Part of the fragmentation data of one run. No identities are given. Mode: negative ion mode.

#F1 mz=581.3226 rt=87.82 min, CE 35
563.2512 = 999
365.2661 = 111
347.3524 = 64

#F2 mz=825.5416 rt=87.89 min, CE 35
765.4942 = 999
279.2293 = 20

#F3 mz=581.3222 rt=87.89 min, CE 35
563.2789 = 999
365.2982 = 92
347.4244 = 63

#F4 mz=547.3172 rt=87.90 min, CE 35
349.3801 = 999

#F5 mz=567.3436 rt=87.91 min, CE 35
508.3095 = 999
507.2788 = 728

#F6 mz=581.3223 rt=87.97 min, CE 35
563.3011 = 999
365.3182 = 115
562.6984 = 105
347.2848 = 66

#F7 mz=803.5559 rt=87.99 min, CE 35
743.3972 = 999
757.5065 = 23

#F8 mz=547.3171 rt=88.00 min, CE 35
349.3348 = 999
529.1297 = 21

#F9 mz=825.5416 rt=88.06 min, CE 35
766.4189 = 999
765.7228 = 111

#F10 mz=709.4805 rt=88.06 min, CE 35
279.2358 = 999
280.3130 = 213
447.2264 = 133
448.2645 = 37

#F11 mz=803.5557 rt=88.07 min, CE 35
743.3576 = 999

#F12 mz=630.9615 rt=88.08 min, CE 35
331.1649 = 999
280.7477 = 967
279.2732 = 748
563.4184 = 599
381.1378 = 445
199.1585 = 416
613.1658 = 332
431.4208 = 310
430.7809 = 258
219.0007 = 226
379.3331 = 220
612.2517 = 217
456.2346 = 213
587.5843 = 202
474.4797 = 161
495.3898 = 160
602.2169 = 157
481.7451 = 140
432.2026 = 137
448.2280 = 135
543.2999 = 131
466.3176 = 121
481.0497 = 120
371.6697 = 118
619.9233 = 116
269.0072 = 104
435.2748 = 101
278.2492 = 97
514.1165 = 96
589.3132 = 87
366.0739 = 86
370.1362 = 85
433.3941 = 85
484.2601 = 81
546.7232 = 73
313.3032 = 71

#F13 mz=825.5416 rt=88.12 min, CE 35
766.5109 = 999
765.7274 = 125

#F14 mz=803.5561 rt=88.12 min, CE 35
743.4444 = 999

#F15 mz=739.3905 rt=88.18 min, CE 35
693.5786 = 999
692.9730 = 281
461.2819 = 96
279.2645 = 35
721.2469 = 31
631.1984 = 28

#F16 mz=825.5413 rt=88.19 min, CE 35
766.5414 = 999
765.7248 = 155
790.4438 = 22

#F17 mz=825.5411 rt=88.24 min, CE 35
765.3543 = 999

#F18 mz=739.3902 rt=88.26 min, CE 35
693.3500 = 999
461.2648 = 73
249.1702 = 70
443.3267 = 43
630.9432 = 28
721.3380 = 28
593.6567 = 23

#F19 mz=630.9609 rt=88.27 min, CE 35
318.8457 = 999
587.2004 = 953
281.0602 = 945
331.1045 = 791
381.0331 = 679
280.2775 = 651
279.1854 = 558
431.1308 = 539
369.0103 = 513
562.9623 = 420
269.0503 = 409
612.7192 = 408
585.4728 = 398
510.1177 = 335
584.8587 = 310
423.1265 = 304
573.1884 = 276
415.3409 = 226
545.2930 = 210
257.3217 = 210
571.4916 = 199
384.9604 = 158
491.6544 = 151
581.5773 = 144
511.3241 = 137
349.1267 = 136
461.2596 = 130
513.3892 = 129
416.0519 = 128
601.7281 = 122
584.1597 = 115
409.4446 = 107
342.2782 = 107
398.4172 = 100
566.7645 = 100
447.4861 = 100

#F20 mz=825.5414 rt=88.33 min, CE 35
765.4025 = 999

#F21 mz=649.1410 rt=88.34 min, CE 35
605.1242 = 999
589.0706 = 68
302.3143 = 50
631.1942 = 38
441.3022 = 34
377.7822 = 33
619.7520 = 32
537.3328 = 31
501.5131 = 26
505.2406 = 26
338.1159 = 24
562.9625 = 23
612.5344 = 22
541.0309 = 21
590.0809 = 21
585.0656 = 20

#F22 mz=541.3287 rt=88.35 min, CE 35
481.2412 = 999
523.3568 = 121
495.4488 = 27
522.5840 = 26
481.8853 = 26

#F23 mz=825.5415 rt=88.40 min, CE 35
765.4728 = 999

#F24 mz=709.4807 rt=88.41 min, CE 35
279.2986 = 999
280.2966 = 272
447.3629 = 140
448.3488 = 41

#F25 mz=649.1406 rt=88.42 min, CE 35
605.1978 = 999
631.2843 = 252
585.1526 = 84
630.2520 = 79
588.2750 = 78
587.2096 = 71
510.2802 = 51
589.3513 = 48
558.3220 = 37
563.2740 = 37
528.1638 = 36
620.9611 = 35
594.6614 = 33
631.9381 = 31
493.6021 = 31
411.3312 = 29
334.8476 = 29
612.1381 = 29
629.0790 = 28
365.2646 = 28
602.7548 = 27
505.9297 = 24
565.4349 = 24
377.2667 = 23
632.6319 = 23
501.1166 = 23
433.3608 = 22

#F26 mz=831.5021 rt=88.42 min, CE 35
553.3406 = 999
391.2802 = 705
771.5164 = 477
571.3734 = 268
575.2556 = 207
277.3350 = 188
240.9832 = 155
297.1082 = 143
812.9850 = 97
431.2034 = 96
759.0643 = 85
523.1536 = 83
541.6714 = 66
330.8103 = 63
605.0117 = 63
784.8593 = 61
631.3138 = 59
810.6646 = 57
733.3039 = 57
680.9210 = 54
795.4826 = 51
770.5263 = 49
259.1326 = 47
356.8827 = 45
379.3887 = 42
814.1218 = 40
767.4181 = 39
715.8961 = 36
298.2682 = 35
554.7067 = 35
269.0459 = 34
581.3389 = 33
769.8253 = 31
283.2391 = 31
413.1724 = 27
669.2233 = 27

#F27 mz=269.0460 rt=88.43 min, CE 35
225.0712 = 999
149.0008 = 449
227.1280 = 299
201.1061 = 291
251.1537 = 229
183.1183 = 226
150.9772 = 163
181.1317 = 111
224.2182 = 92
185.1510 = 87
226.1925 = 75
197.1315 = 71
241.0970 = 58
117.1150 = 58
211.0865 = 52
254.0988 = 47
209.0701 = 41
175.1510 = 40
198.8500 = 30
214.1072 = 30
239.0752 = 30
159.0617 = 28
253.2169 = 28
228.1204 = 28
196.2415 = 24
107.0726 = 23
181.9261 = 21

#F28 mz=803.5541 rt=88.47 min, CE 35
743.4734 = 999
279.2917 = 34

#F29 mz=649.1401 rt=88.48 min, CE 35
605.2301 = 999
631.5433 = 215
565.6804 = 63
602.8817 = 47
479.5842 = 43
628.8793 = 35
605.8762 = 34
593.7285 = 33
617.1900 = 30
511.2004 = 29
416.3774 = 27
481.7117 = 26
469.3857 = 22
495.4435 = 22
589.3867 = 22
294.8215 = 22
545.4891 = 21
630.4794 = 21
501.5033 = 21

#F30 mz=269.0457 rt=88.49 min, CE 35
224.9790 = 999
149.0485 = 351
227.0850 = 295
251.1313 = 277
201.0595 = 242
197.1841 = 175
150.9830 = 136
181.1229 = 130
254.0970 = 127
226.0548 = 108
183.0918 = 84
184.0717 = 59
185.2068 = 57
158.9454 = 51
253.1772 = 49
199.1283 = 48
193.0859 = 46
241.1767 = 46
179.0493 = 44
209.1873 = 43
239.1500 = 40
223.0994 = 38
156.1456 = 31
196.0441 = 26
214.1163 = 25
213.2131 = 24
160.2081 = 22
147.0539 = 21

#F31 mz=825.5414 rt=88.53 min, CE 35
766.3574 = 999
790.3228 = 23

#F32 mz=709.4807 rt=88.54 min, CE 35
279.1900 = 999
280.2506 = 291
447.2616 = 120
448.3414 = 38

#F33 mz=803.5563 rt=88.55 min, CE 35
743.5153 = 999
757.3639 = 20

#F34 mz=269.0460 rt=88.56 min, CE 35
225.1619 = 999
227.1268 = 307
200.9782 = 270
183.0938 = 268
251.1876 = 236
148.9715 = 203
181.0108 = 166
226.1852 = 117
150.9779 = 100
197.1491 = 75
240.9245 = 70
158.8698 = 55
222.9668 = 52
250.2760 = 47
240.0118 = 46
254.0790 = 42
145.0307 = 39
252.0327 = 36
199.8446 = 35
227.8872 = 34
137.0177 = 31
184.0970 = 23
207.2485 = 21

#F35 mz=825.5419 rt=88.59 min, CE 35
766.3398 = 999
790.7231 = 23

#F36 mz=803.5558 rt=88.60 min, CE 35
743.3940 = 999
589.1674 = 26
757.4611 = 25
785.4255 = 23

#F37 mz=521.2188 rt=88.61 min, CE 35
235.0386 = 999
285.1078 = 542
191.0773 = 331
433.2716 = 312
284.1390 = 292
503.5091 = 266
477.3356 = 235
502.4919 = 199
176.0799 = 185
209.1190 = 177
270.2537 = 129
267.1686 = 98
504.4237 = 87
311.2635 = 86
313.1306 = 82
506.3641 = 72
327.3219 = 66
227.2653 = 62
212.2218 = 61
326.1511 = 59
475.1982 = 58
476.3825 = 52
459.3876 = 46
505.2550 = 41
485.4006 = 40
213.1500 = 38
193.1766 = 37
296.2197 = 37
164.0820 = 33
215.1682 = 32
379.1497 = 29
447.3072 = 28
162.9095 = 27
489.3255 = 25
165.0984 = 24
226.1988 = 22

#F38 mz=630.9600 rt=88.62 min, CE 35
585.2452 = 999
331.1287 = 636
199.2234 = 628
280.2806 = 544
587.1959 = 405
381.1021 = 375
280.9710 = 365
219.0476 = 297
319.0966 = 293
563.2696 = 256
431.1420 = 235
586.4765 = 235
626.3967 = 220
368.8685 = 220
613.1293 = 216
604.2335 = 208
594.5908 = 164
448.4362 = 146
395.2195 = 118
588.6031 = 107
555.4091 = 104
551.3694 = 92
351.2925 = 84
583.9577 = 81
515.4467 = 81
603.5010 = 74
589.3303 = 66
373.3774 = 66
200.0119 = 62
423.3777 = 62
598.7303 = 59
268.7307 = 55
569.9428 = 51
610.7774 = 51
416.4268 = 43
568.6509 = 43

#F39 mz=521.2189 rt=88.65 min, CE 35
235.1366 = 999
285.2229 = 911
191.1210 = 468
284.0456 = 433
502.4377 = 400
433.2654 = 336
270.1824 = 330
176.0759 = 270
209.0500 = 258
503.3607 = 246
476.9803 = 235
504.4489 = 120
477.7778 = 108
227.1019 = 82
213.2059 = 73
152.9865 = 70
467.3744 = 66
505.5981 = 66
311.0228 = 60
313.2829 = 51
449.4492 = 50
269.2519 = 48
177.2001 = 47
298.2197 = 46
506.4471 = 46
465.4867 = 38
485.3500 = 33
329.0692 = 33
454.8901 = 32
325.1225 = 32
407.4186 = 32
370.0588 = 31
448.8405 = 31
149.0520 = 31
215.2257 = 31
436.8091 = 28

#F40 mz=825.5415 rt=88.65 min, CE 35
766.5584 = 999
765.8141 = 195
780.6783 = 28

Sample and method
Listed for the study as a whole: Petroselinum crispum, blank sample
Mass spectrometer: LTQ-FT (Thermo Fisher Scientific)
This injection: cultivar: Paramount; treatment: greenhouse grown, 15N labeled; organism: Petroselinum crispum; tissue: shoot
Dataset: LC-MS analysis of parsley
Accession: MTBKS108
